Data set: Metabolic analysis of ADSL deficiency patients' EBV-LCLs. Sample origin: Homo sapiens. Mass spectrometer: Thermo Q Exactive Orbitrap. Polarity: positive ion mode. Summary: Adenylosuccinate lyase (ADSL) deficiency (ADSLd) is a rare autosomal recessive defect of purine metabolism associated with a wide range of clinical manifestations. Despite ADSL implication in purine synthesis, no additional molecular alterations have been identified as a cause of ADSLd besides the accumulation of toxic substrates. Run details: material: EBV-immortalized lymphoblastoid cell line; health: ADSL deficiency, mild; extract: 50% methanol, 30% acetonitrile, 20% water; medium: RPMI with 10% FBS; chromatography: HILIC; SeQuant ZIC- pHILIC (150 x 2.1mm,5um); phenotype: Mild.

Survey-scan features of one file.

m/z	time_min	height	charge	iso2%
474.273	1.33	3.8e5	-	-
78.504	1.33	3.8e5	-	-
87.624	1.33	3.8e5	-	-
742.574	1.33	3.8e5	-	-
702.505	1.33	3.7e5	-	-
702.539	1.33	3.7e5	-	-
752.518	1.33	3.7e5	-	-
738.430	1.33	3.4e5	-	-
90.066	1.33	3.4e5	-	-
854.571	1.33	3.4e5	-	-
89.842	1.33	2.9e5	-	-
190.145	1.33	2.9e5	-	-
81.504	1.33	2.9e5	-	-
86.952	1.33	2.8e5	-	-
87.175	1.33	2.7e5	-	-
712.526	1.33	2.6e5	-	-
84.732	1.33	2.6e5	-	-
425.364	1.33	2.5e5	-	-
414.271	1.33	2.3e5	-	-
740.555	1.33	2.2e5	-	-
87.735	1.33	1.7e5	-	-
824.650	1.33	1.7e5	-	-
92.733	1.33	1.4e5	-	-
89.952	1.33	1.2e5	-	-
89.617	1.33	9.6e4	-	-
434.312	1.36	9.6e5	1	-
770.604	1.36	9.5e5	1	-
606.350	1.36	9.0e5	1	-
813.679	1.36	8.0e5	1	-
81.393	1.36	6.9e5	-	-
820.585	1.36	6.0e5	1	-
532.384	1.36	5.6e5	-	-
590.426	1.36	5.4e5	-	-
518.299	1.36	5.1e5	-	-
327.142	1.36	4.8e5	-	-
576.410	1.36	4.3e5	-	-
634.452	1.36	4.3e5	-	-
81.506	1.36	4.2e5	-	-
468.390	1.36	4.0e5	-	-
842.660	1.36	4.0e5	1	-
84.283	1.36	3.9e5	-	-
811.667	1.36	3.9e5	-	-
570.458	1.36	3.3e5	-	-
556.442	1.36	3.2e5	-	-
81.618	1.36	3.2e5	-	-
708.490	1.36	3.1e5	-	-
406.280	1.36	2.9e5	-	-
848.614	1.36	2.5e5	-	-
90.290	1.36	1.8e5	-	-
81.729	1.36	1.2e5	-	-
91.979	1.36	8.8e4	-	-
305.159	1.38	9.5e5	-	-
458.348	1.38	6.6e5	-	-
692.556	1.38	6.2e5	1	-
414.321	1.38	6.1e5	-	-
464.286	1.38	5.4e5	-	-
322.186	1.38	5.0e5	-	-
546.400	1.38	5.0e5	1	-
185.081	1.38	4.7e5	-	-
738.542	1.38	3.9e5	1	-
780.588	1.38	3.5e5	1	-
728.557	1.38	3.4e5	-	-
422.326	1.38	3.2e5	-	-
678.478	1.38	2.1e5	-	-
716.558	1.40	1.1e6	-	-
392.265	1.40	1.0e6	-	-
728.521	1.40	7.0e5	1	-
502.374	1.40	6.8e5	-	-
764.597	1.40	6.0e5	-	-
184.073	1.40	5.6e5	-	-
620.436	1.40	5.3e5	-	-
413.266	1.40	5.1e5	-	-
526.432	1.40	4.5e5	-	-
512.416	1.40	4.5e5	-	-
190.050	1.40	4.5e5	-	-
488.358	1.40	4.4e5	-	-
424.363	1.40	4.2e5	-	-
691.546	1.40	3.9e5	-	-
693.525	1.40	3.9e5	-	-
830.568	1.40	3.7e5	1	-
716.435	1.40	3.5e5	-	-
857.586	1.40	2.9e5	-	-
330.264	1.40	2.9e5	-	-
866.660	1.40	2.8e5	-	-
205.086	1.40	2.7e5	-	-
78.502	1.40	2.6e5	-	-
129.018	1.40	2.6e5	-	-
370.295	1.40	2.5e5	-	-
84.730	1.40	1.9e5	-	-
243.183	1.42	9.1e5	-	-
689.559	1.42	6.9e5	-	-
606.371	1.42	6.6e5	2	-
672.409	1.42	5.4e5	-	-
664.527	1.42	5.4e5	1	-
98.984	1.42	5.1e5	-	-
407.302	1.42	4.7e5	-	-
476.323	1.42	4.5e5	-	-
421.317	1.42	4.2e5	-	-
773.624	1.42	3.7e5	1	-
350.327	1.42	3.0e5	-	-
78.174	1.42	3.0e5	-	-
352.306	1.42	2.7e5	-	-
731.607	1.42	2.7e5	-	-
444.332	1.42	2.6e5	-	-
717.590	1.42	2.1e5	-	-
78.173	1.42	1.9e5	-	-
562.344	1.44	8.0e5	2	-
650.399	1.44	6.0e5	-	-
277.128	1.44	5.0e5	-	-
311.185	1.44	4.5e5	-	-
378.213	1.44	3.7e5	-	-
358.222	1.44	3.3e5	-	-
449.349	1.44	3.2e5	-	-
740.463	1.44	3.1e5	-	-
308.280	1.44	2.9e5	-	-
614.484	1.44	2.7e5	-	-
99.044	1.44	2.7e5	-	-
803.633	1.44	2.6e5	-	-
428.301	1.44	2.4e5	-	-
223.169	1.44	2.3e5	-	-
419.240	1.46	9.0e5	-	-
267.123	1.46	7.8e5	-	-
209.154	1.46	6.3e5	-	-
387.180	1.46	6.2e5	-	-
285.133	1.46	5.9e5	-	-
282.279	1.46	5.1e5	-	-
288.181	1.46	4.7e5	-	-
255.159	1.46	4.5e5	-	-
195.138	1.46	3.4e5	-	-
392.228	1.46	3.4e5	-	-
239.164	1.46	3.4e5	-	-
380.228	1.46	3.2e5	-	-
101.060	1.46	3.1e5	-	-
253.180	1.46	3.1e5	-	-
306.191	1.46	2.7e5	-	-
694.924	1.46	2.7e5	-	-
288.253	1.46	2.5e5	-	-
364.233	1.46	2.3e5	-	-
352.132	1.48	9.6e5	-	-
316.212	1.48	9.4e5	-	-
318.191	1.48	8.5e5	-	-
518.318	1.48	8.3e5	2	-
540.331	1.48	7.8e5	-	-
628.383	1.48	7.6e5	2	-
696.437	1.48	7.6e5	-	-
176.071	1.48	7.4e5	-	-
334.186	1.48	5.9e5	-	-
496.304	1.48	5.0e5	-	-
192.138	1.48	4.9e5	-	-
482.324	1.48	4.3e5	-	-
272.186	1.48	4.3e5	-	-
97.065	1.48	4.1e5	-	-
332.207	1.48	3.8e5	-	-
320.207	1.48	3.5e5	-	-
376.234	1.48	3.3e5	-	-
672.910	1.48	3.3e5	-	-
125.096	1.48	2.9e5	-	-
269.175	1.48	2.8e5	-	-
346.222	1.48	2.8e5	-	-
121.101	1.48	2.7e5	-	-
316.176	1.48	2.4e5	-	-
251.164	1.48	2.1e5	-	-
253.143	1.48	1.7e5	-	-
274.165	1.50	5.9e5	-	-
508.376	1.50	4.8e5	-	-
438.298	1.50	4.0e5	-	-
267.159	1.50	3.9e5	-	-
272.150	1.50	3.5e5	-	-
357.088	1.50	3.5e5	-	-
436.355	1.50	3.0e5	-	-
244.154	1.50	3.0e5	-	-
300.181	1.50	2.9e5	-	-
139.075	1.50	2.8e5	-	-
185.117	1.50	2.6e5	-	-
260.186	1.50	2.5e5	-	-
158.154	1.50	2.4e5	-	-
237.149	1.50	2.4e5	-	-
113.060	1.50	2.3e5	-	-
285.170	1.50	2.2e5	-	-
193.122	1.50	2.0e5	-	-
207.159	1.53	9.1e5	-	-
400.342	1.53	7.9e5	-	-
480.345	1.53	4.6e5	-	-
560.328	1.53	4.4e5	-	-
198.185	1.53	4.4e5	-	-
348.201	1.53	4.0e5	-	-
181.122	1.53	3.9e5	-	-
260.149	1.53	3.7e5	-	-
219.174	1.53	3.7e5	-	-
426.358	1.53	3.4e5	-	-
225.149	1.53	3.2e5	-	-
200.165	1.53	2.9e5	-	-
399.358	1.53	2.8e5	-	-
183.138	1.53	2.6e5	-	-
271.154	1.53	2.5e5	-	-
283.154	1.53	2.5e5	-	-
241.144	1.53	2.4e5	-	-
280.263	1.53	1.9e5	-	-
354.285	1.53	1.9e5	-	-
223.133	1.53	1.6e5	-	-
